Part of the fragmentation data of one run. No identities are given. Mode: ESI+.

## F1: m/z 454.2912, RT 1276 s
strong (>30%): 319.2207 381.3209 382.3181 383.3261 399.3282 452.3359 454.2890
medium (5-30%): 95.0843 105.0681 109.1070 117.0867 119.0819 271.2026 327.2317 339.2683 341.2070 363.3024 365.3072 366.3190 400.3397 420.3094 434.3283

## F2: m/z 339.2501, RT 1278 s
strong (>30%): 339.2475
medium (5-30%): 133.0934 262.2146 284.2395 295.0984 310.3093 337.1317
weak (<5%): 105.0715 115.0543 147.1149 261.0621 277.1590 280.3206 283.1385 292.1836 295.2076 299.0566 306.1925 321.0959 321.2353 324.3403 337.3483

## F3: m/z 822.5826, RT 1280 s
strong (>30%): 339.2413 436.3077 806.5663 807.5173 822.5936
medium (5-30%): 133.0921 287.1984 323.3015 331.1725 390.2681 394.2894 395.2722 405.1360 422.1511 422.2899 430.4385 507.2417 509.1860 510.4340 514.2948 522.2257 690.4550

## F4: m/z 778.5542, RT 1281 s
strong (>30%): 778.5444
medium (5-30%): 394.2848 401.2619 465.2192 761.5073 762.5297
weak (<5%): 290.1450 339.2388 353.2113 389.2152 399.2069 408.2404 413.2011 434.2504 438.3785 447.3490 462.1853 463.1815 466.3248 530.2985 635.4022 763.5174

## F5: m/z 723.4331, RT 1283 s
strong (>30%): 317.2046 406.2903 537.4848 721.4552
medium (5-30%): 299.2551 309.1184 345.2429 355.2585 361.2470 373.2569 397.2807 399.3058 401.2754 402.2608 409.2121 441.2891 453.2708 479.3170 579.3071 609.3329 685.4311 721.1647

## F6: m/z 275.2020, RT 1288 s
strong (>30%): 91.0518 105.0669 119.0841 257.1859 275.2036
medium (5-30%): 92.0547 94.0673 95.0779 99.9792 103.0581 107.1023 110.0529 115.1042 116.0554 121.1060 129.0665 145.0988 159.1231 163.1094 169.0713 217.1922 249.0663

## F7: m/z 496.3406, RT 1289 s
strong (>30%): 108.0458 126.0511
medium (5-30%): 125.0011 478.3234 480.3033 481.3238 494.3166
weak (<5%): 493.3247

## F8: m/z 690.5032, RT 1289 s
strong (>30%): 315.1909 395.2493 551.4922 552.5098 673.4746 674.4592 688.4346
medium (5-30%): 110.0843 117.0475 275.2043 315.0219 316.1930 377.2470 400.1706 401.2755 415.2577 441.2348 614.3842 616.4727 671.4280 687.5050 688.1973

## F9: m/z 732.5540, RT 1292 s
strong (>30%): 732.5462
medium (5-30%): 117.0875 291.2190 293.2145 315.1898 325.2728 328.1409 341.2218 367.2556 387.2498 407.3016 440.1201 441.2291 442.2885 443.2393 465.3343 541.3948 689.4376 715.5079 716.5234 717.4652 730.4977

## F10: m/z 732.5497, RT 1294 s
strong (>30%): 732.5458
medium (5-30%): 117.0863 291.2167 317.2143 407.2993 408.3055 441.2897 715.5178 716.5175
weak (<5%): 103.0529 277.2056 349.2667 368.2942 387.1172 430.2901 445.2691 446.2470 446.3969 682.4315 713.4826 717.4938 730.5075

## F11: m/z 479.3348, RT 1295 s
strong (>30%): 335.2374 353.2472 371.2573 372.2672
medium (5-30%): 101.0585 107.0872 123.0927 130.0672 279.1572 303.1410 354.2419 373.2773 381.3080 392.1948 411.3375 413.2773 414.2963 415.2523 416.2654 425.3098 463.2955 477.3131

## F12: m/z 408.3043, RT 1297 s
strong (>30%): 408.3005
medium (5-30%): 390.2986
weak (<5%): 105.0749 108.0629 109.0637 116.0629 121.1143 146.0654 254.1611 295.2195 311.2048 319.1487 322.2183 337.2477 353.2796 355.2619 371.2703 373.2663 378.2363 391.2972 394.2693 406.3182

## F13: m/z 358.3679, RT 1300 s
strong (>30%): 358.3674
medium (5-30%): 325.3264 356.3669
weak (<5%): 106.0980 129.0658 130.0691 135.1153 222.9383 274.1385 279.0658 296.2580 300.1032 310.2673 311.0845 322.2376 324.3290 326.3338 338.3446 339.3427 340.3601 354.9457 356.2377

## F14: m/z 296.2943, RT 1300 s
strong (>30%): 277.2168 296.2970
medium (5-30%): 85.9326 91.0467 95.0887 97.0656 105.0665 107.0821 108.1033 117.0664 119.0769 121.0979 123.1150 131.0719 143.0835 227.7437 249.2272 259.2220 261.2130 268.0565 278.2173 281.1247

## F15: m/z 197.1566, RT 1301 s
strong (>30%): 98.0470 99.0273 105.0652 112.0720 115.0479 119.0844 128.0744 133.0965 135.1460 137.1344 139.1055 143.0762 161.0828
medium (5-30%): 117.0656 141.1171 160.9168 161.0364 162.0567 164.8686

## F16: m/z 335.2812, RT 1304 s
strong (>30%): 91.0508 95.0793 105.0620 119.0736 122.0959 128.0584 144.0917 148.0762 260.0922 261.1968 271.1490 271.2546 281.1544 290.2547 291.2260 299.2038 301.2048 305.1700 310.2994 317.1327 318.1460 333.2833

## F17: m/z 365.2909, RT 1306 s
strong (>30%): 107.0832 116.0438 257.0539 275.0611 330.2091 363.2393
medium (5-30%): 91.0558 93.0622 98.0879 110.0931 113.0056 120.0846 173.1413 289.2910 313.1858 322.2186 325.1783 326.0852 344.2513 348.2808 349.2398 363.6682

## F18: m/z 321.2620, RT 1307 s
strong (>30%): 108.0753 109.0728 110.0735 111.1203 117.0670 123.1095 133.0836 166.0386 249.0733 258.1385 277.1437 287.1865 301.0115 303.2198 305.2130 319.2365
medium (5-30%): 91.0507 145.0964 194.7675 274.0400 279.1289 300.8148

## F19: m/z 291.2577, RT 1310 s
strong (>30%): 91.0545 93.0673 104.0478 106.0585 107.0468 129.0710 131.1022 257.2430 275.2046 276.0941 277.2215 289.2371
medium (5-30%): 256.9409 270.0818 271.1769 274.9596

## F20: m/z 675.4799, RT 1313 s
strong (>30%): 317.2096 365.1120 366.1070 537.4861 673.4484 675.4775
medium (5-30%): 109.0989 261.1491 268.2688 277.2192 318.2064 331.2839 352.1384 362.2783 379.2375 381.1968 384.2136 483.3381 635.4025 640.3872 657.2879 672.4603

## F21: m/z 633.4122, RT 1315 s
strong (>30%): 339.1909
medium (5-30%): 317.2103 340.1931 341.2069
weak (<5%): 631.4137

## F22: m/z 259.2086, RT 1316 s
strong (>30%): 105.0764 107.0885 119.0907
medium (5-30%): 54.9401 91.0460 93.0623 97.0910 103.0555 115.0619 116.0616 117.0574 118.8667 120.0889 121.0518 123.0719 128.0532 129.0631 131.1172 141.0717 158.1056 168.0836 182.1930

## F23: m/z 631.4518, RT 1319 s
strong (>30%): 267.2733 317.2062 339.1898
medium (5-30%): 109.0971 130.0456 282.1912 283.1709 301.1436 311.2906 315.1917 318.2115 335.2289 336.1991 340.1044 340.1952 341.2060 355.2737 461.3680 472.2646 481.2970 628.4702 629.4737

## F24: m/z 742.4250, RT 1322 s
strong (>30%): 371.2584 401.2877
medium (5-30%): 109.0278 317.1996 372.2657 383.2823 384.2831 402.2913 403.2951 406.2905 413.3005 448.3357 449.3299 466.2650 708.4309 727.2712 740.4435 742.4184
weak (<5%): 139.0798 395.2973 428.2751 669.3896

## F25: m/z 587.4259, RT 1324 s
strong (>30%): 267.2700 459.2721 585.4694
medium (5-30%): 243.1554 283.1689 285.2016 293.1799 310.1166 317.2022 318.2065 320.1153 327.2221 338.0897 353.2074 355.2874 386.2576 397.2382 399.3487 461.3791 499.2440 552.3982 573.3225

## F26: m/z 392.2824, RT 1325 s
strong (>30%): 100.0751 105.0675 121.0247 145.1040 257.9164 258.1013 260.0604 273.1679 276.0640 279.1986 298.2418 333.1173 349.1429 356.3233 357.2455 363.1081 365.1743 372.1310 374.3015 375.1099 377.1866 390.3196

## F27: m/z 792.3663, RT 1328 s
strong (>30%): 327.1446 406.2863 407.2997 431.1866 792.3643
medium (5-30%): 281.1011 345.1515 404.0648 408.2969 409.3120 413.1692 432.1849 433.1868 498.2435 499.2157 517.2342 518.2220 585.2716 603.2591 603.5192 604.5441 776.3356

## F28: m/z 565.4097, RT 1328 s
strong (>30%): 130.0594 267.2645 311.2846 324.7209 353.2406 355.3009 384.2681 399.3451 414.7609 415.2690 531.3252 547.3161 563.3229
medium (5-30%): 95.0844 109.0937 110.0625 133.0827 283.1919 308.1790 343.0196 355.1588 407.2130

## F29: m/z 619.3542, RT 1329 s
strong (>30%): 619.3480
medium (5-30%): 365.1465 411.1642
weak (<5%): 105.0704 131.0792 176.2055 199.9885 320.1145 321.1216 335.1331 350.1213 364.1363 366.1574 392.3043 410.2433 412.1675 601.3414 602.3519 603.2643 604.3524 616.3936 617.3789

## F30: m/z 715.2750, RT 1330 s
strong (>30%): 715.2692
medium (5-30%): 323.1343 336.1188 337.1486 350.1264 351.1341 365.1476 366.1592 406.2868 407.2813 698.2654 712.5061 713.4124
weak (<5%): 121.0660 289.1843 324.1468 335.1049 365.2744 559.2521 629.4020 681.4908 713.2471

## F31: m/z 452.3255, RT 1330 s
strong (>30%): 381.3148 399.3222
medium (5-30%): 103.0648 105.0591 106.0692 128.0213 141.1033 259.0904 273.2170 292.1429 307.0893 308.0722 317.2157 320.1709 339.2798 356.0673 363.2911 371.1865 382.3132 400.3242 436.2702 450.3050

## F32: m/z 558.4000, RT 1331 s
strong (>30%): 97.0541 98.1056 285.0932 289.0872 291.2211 302.0450 311.2419 321.2198 326.6809 327.2044 335.2333 367.2447 384.1114 397.2233 413.2593 424.1796 509.1461 520.2673 541.4064 555.3455 556.3663 558.3980

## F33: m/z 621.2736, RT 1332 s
strong (>30%): 365.1490 619.3494 621.2703
medium (5-30%): 148.0736 320.1109 335.1372 350.1237 366.1550 411.1588 603.2641 604.2516
weak (<5%): 336.1333

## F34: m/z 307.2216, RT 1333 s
strong (>30%): 95.0401 105.0611 107.0709 110.0110 111.0436 119.0456 141.0572 151.0929 152.1095 181.0680 262.1176 263.1550 268.1553 275.1249 291.2290 292.2921 298.2671 305.1758 305.2951
medium (5-30%): 290.8308 291.0790 292.7214

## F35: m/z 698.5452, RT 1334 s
strong (>30%): 357.2997 358.3038 490.2874 665.4654 681.5316 696.4548
medium (5-30%): 112.0799 121.0979 270.0288 291.1465 307.2160 317.2008 335.2232 406.2859 407.2972 433.2341 453.3265 613.4548 629.4238 645.4327 647.4785 664.2618

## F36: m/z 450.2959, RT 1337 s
strong (>30%): 326.2670 397.3079 398.3082
medium (5-30%): 95.0772 105.0640 110.0568 253.0426 263.0874 267.2748 297.1488 308.2536 327.2602 335.2253 339.1185 356.2706 379.3004 380.2900 381.3268 413.3043 419.1949 448.2671 448.3506

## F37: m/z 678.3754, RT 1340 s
strong (>30%): 408.3115 678.3793
medium (5-30%): 109.0990 130.0714 293.1883 368.3172 401.2605 409.3143 430.2897 439.1956 537.4903 538.4938 629.4642 645.4511 675.4812 676.4572
weak (<5%): 267.2392 295.0543 466.1717 507.1882 664.4032 676.7026

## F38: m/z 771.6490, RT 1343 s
strong (>30%): 368.3156 386.3259
medium (5-30%): 132.1013 369.3167 387.3271

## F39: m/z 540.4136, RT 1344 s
strong (>30%): 99.0804 115.0720 117.0824 157.1210 275.1262 291.2151 292.0533 307.2230 333.0561 408.3105 430.2693 469.3309 485.2847 487.3018 504.2758 507.2799 520.3268 523.3803 524.3975 538.1844 538.3528 540.4170

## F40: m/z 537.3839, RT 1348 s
strong (>30%): 95.0747 105.0649 121.0608 265.2008 285.1045 291.2596 309.2278 315.1478 324.0637 331.2476 349.2614 368.3025 385.3435 389.0562 451.3027 486.2734 491.2848 499.2734 503.3401 517.3322 523.3738 535.3430

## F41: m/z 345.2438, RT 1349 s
strong (>30%): 119.0825 291.2350 305.0155 327.0748 327.2344 345.2410
medium (5-30%): 95.0621 100.0731 109.1145 159.0811 272.0684 272.9412 284.1163 309.2268 310.2320 315.9659 326.1357 328.2284 328.2862 329.1625 333.9594 343.2737

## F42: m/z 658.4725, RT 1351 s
strong (>30%): 101.0536 365.1503 408.3055 409.3121 658.4730
medium (5-30%): 102.0574 274.0713 286.1747 336.1430 337.1618 366.1547 368.3120 386.3177 389.2112 391.2733 430.3011 445.1674 614.1678 641.4537 643.3997 655.4649 656.4743

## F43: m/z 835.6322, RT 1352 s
strong (>30%): 408.3031 430.2866 450.3147 451.3185
medium (5-30%): 320.2228 337.2366 368.3098 386.3240 431.2856 452.3177
weak (<5%): 338.2465 369.3116 409.3090 453.3293

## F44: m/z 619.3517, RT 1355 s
strong (>30%): 619.3519
medium (5-30%): 339.1364 601.3359
weak (<5%): 279.2314 311.1180 312.1141 319.2332 320.2247 321.2316 325.1307 327.0848 335.2105 337.1554 350.0531 351.1392 503.2790 504.2641 583.3333 584.3177 602.3444 616.3659 617.3867

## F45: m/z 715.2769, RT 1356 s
strong (>30%): 350.1210 365.1494 715.2752
medium (5-30%): 351.1380 366.1512
weak (<5%): 291.1884 299.2654 308.1314 319.2243 333.1192 345.2414 349.1231 367.1678 368.3034 369.3131 389.2245 523.4758 663.4471 697.2505 698.2831 712.4890 713.4683

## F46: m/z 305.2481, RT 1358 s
strong (>30%): 91.0454 105.0780 107.0787 120.0748 129.0635 130.0444 158.0952 260.0399 269.1871 269.3174 271.2031 276.0894 284.1126 288.2290 289.0537 291.2103
medium (5-30%): 133.1159 269.7101 270.2317 287.9779 290.2012 303.0200

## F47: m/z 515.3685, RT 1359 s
strong (>30%): 95.0802 107.0973 109.0953 127.0364 261.1349 282.2843 313.0957 327.2717 347.0605 350.2793 352.3668 355.2603 390.2926 397.3059 426.3901 442.2660 459.2707 478.2646 496.2896 497.2950 500.3275 513.2515

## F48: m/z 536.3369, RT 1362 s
strong (>30%): 95.0790 103.0584 105.0620 117.1022 146.0575 264.0362 291.0914 315.2506 387.2438 391.2934 401.2562 421.1903 476.3259 500.3289 502.3242 503.3574 505.3015 507.1575 517.2361 518.3068 533.2825 534.3323

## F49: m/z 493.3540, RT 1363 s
strong (>30%): 105.0658 119.0842 130.0380 133.0825 286.1173 307.2253 355.2589 371.2603 415.3242 441.3506 491.2553
medium (5-30%): 121.0238 265.0283 273.1604 312.2405 335.1326 335.1995 363.1697 389.3151 406.1429 440.2632 444.1661

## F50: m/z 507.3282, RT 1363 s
strong (>30%): 507.3254
medium (5-30%): 105.0694 107.0818 323.1549 335.2103 371.2530 399.1375 471.2956 472.3004 505.3770
weak (<5%): 268.0459 309.2139 331.1527 363.2438 372.2473 425.1098 438.3150 455.2976 463.3649 488.2426 489.2690 491.3071

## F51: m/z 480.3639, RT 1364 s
strong (>30%): 409.3102 427.3119 428.3194
medium (5-30%): 95.0845 105.0625 109.0666 121.1033 122.0521 279.1444 283.2204 313.2686 333.2036 335.2118 381.3144 391.2857 400.1008 410.3034 420.2739 447.2560 449.2980 464.2961 478.3858

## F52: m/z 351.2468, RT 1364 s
strong (>30%): 351.2482
medium (5-30%): 89.0532 101.0539 104.1040 105.0624 109.0518 242.0784 270.1160 277.2482 279.3268 285.2075 287.2007 307.9896 308.2200 317.0904 326.1430 333.2656 334.1764 335.2654 336.2982 349.1338 349.3221

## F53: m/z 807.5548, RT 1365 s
strong (>30%): 408.2951 525.2945 807.5518
medium (5-30%): 105.0885 155.1165 268.1822 275.2844 294.6827 298.1555 298.9916 318.2324 346.1611 366.2293 416.2795 424.2965 448.8566 456.3379 563.2865 577.3619 691.4805 757.3685 791.3179

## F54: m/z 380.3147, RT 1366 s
strong (>30%): 380.3097
medium (5-30%): 95.0799 105.0669 268.2639 335.3130 363.1260 363.3190 364.3025
weak (<5%): 108.0470 112.0788 121.0708 131.0832 132.0965 269.2633 271.0703 279.2001 282.7314 293.0896 302.0290 305.1189 337.0361 362.1864

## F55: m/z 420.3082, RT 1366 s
strong (>30%): 420.3075
medium (5-30%): 105.0685 130.0641 304.1173 353.2477
weak (<5%): 120.0857 207.2325 278.0357 295.2072 296.2307 300.0708 308.1735 308.2694 319.2170 328.2527 340.2235 365.2995 376.3303 385.2645 386.2858 418.1324 418.3377

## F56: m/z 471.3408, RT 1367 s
strong (>30%): 95.0003 105.0688 107.0808 133.0879 145.0934 169.1011 277.1531 285.1891 319.1449 321.1149 326.0074 333.2284 347.2475 355.7521 364.1467 409.3758 428.0559 435.2627 469.3341
medium (5-30%): 300.0451 319.2452 328.0294

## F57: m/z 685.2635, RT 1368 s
strong (>30%): 365.1487 685.2673
medium (5-30%): 95.0790 320.1153 327.2875 335.1347 345.2963 346.3011 350.1240 351.1304 366.1494 597.4386 613.4418 615.4604 616.4719 631.4510 633.4688 634.4626 650.4603 651.4835 667.2513 683.4033

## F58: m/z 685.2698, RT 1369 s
strong (>30%): 345.2971 365.1465 685.2646
medium (5-30%): 327.2865 328.2982 346.2923 350.1301 351.1302 615.4693 616.4517 631.4575 633.4766 651.4723 667.2382 668.2583
weak (<5%): 95.0731 320.1216 333.2027 335.1180 366.1552 613.4250 683.3890

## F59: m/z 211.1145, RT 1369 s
strong (>30%): 98.9774 115.0553
medium (5-30%): 98.0504 99.0426 105.0698 114.0636 116.0656 120.0767 121.0715 138.1169 141.1710 178.0366

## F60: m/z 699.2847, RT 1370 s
strong (>30%): 365.1462 699.2777
medium (5-30%): 105.0656 121.0661 291.0775 308.1372 316.1174 319.0978 320.1172 335.1391 336.1329 338.1586 350.1297 351.1212 366.1551 455.3152 629.4296 663.4596 685.2566 696.4534 697.4231
weak (<5%): 413.2810

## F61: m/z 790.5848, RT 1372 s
strong (>30%): 790.5819
medium (5-30%): 291.2064 349.2461 392.2600 407.2917 408.3085 465.3364 495.3176 635.3669 773.5496 774.5735 775.5626 776.5292
weak (<5%): 102.0499 109.0964 309.2342 339.2838 355.2233 371.2835 407.4661 448.0781 457.1197

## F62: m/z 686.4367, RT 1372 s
strong (>30%): 327.2870 345.2968 365.1445
medium (5-30%): 95.0826 107.0859 127.0386 328.3034 346.3018 350.1233 351.1337 366.1423 597.4456 613.4468 615.4621 616.4700 617.4749 631.4516 632.4485 633.4618 634.4780 650.4623 651.4888

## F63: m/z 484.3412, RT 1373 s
strong (>30%): 110.0594 484.3364
medium (5-30%): 111.0665 466.3410
weak (<5%): 117.0763

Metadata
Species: Bacteria (unidentified marine isolate)
Mass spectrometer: micrOTOF-Q II
Study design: Marine bacteria isolates were grown in A1 liquid medium and extracted with ethyl acetate for molecular networking. Isolates are annotated with insecticidal and cytotoxic activity and origin.
Preparation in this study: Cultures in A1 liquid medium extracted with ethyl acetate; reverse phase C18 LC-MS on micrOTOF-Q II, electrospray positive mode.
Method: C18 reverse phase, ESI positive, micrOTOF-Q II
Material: bacterial culture extract
Medium: A1 liquid medium
Insecticidal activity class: C
Extract: ethyl acetate
Project: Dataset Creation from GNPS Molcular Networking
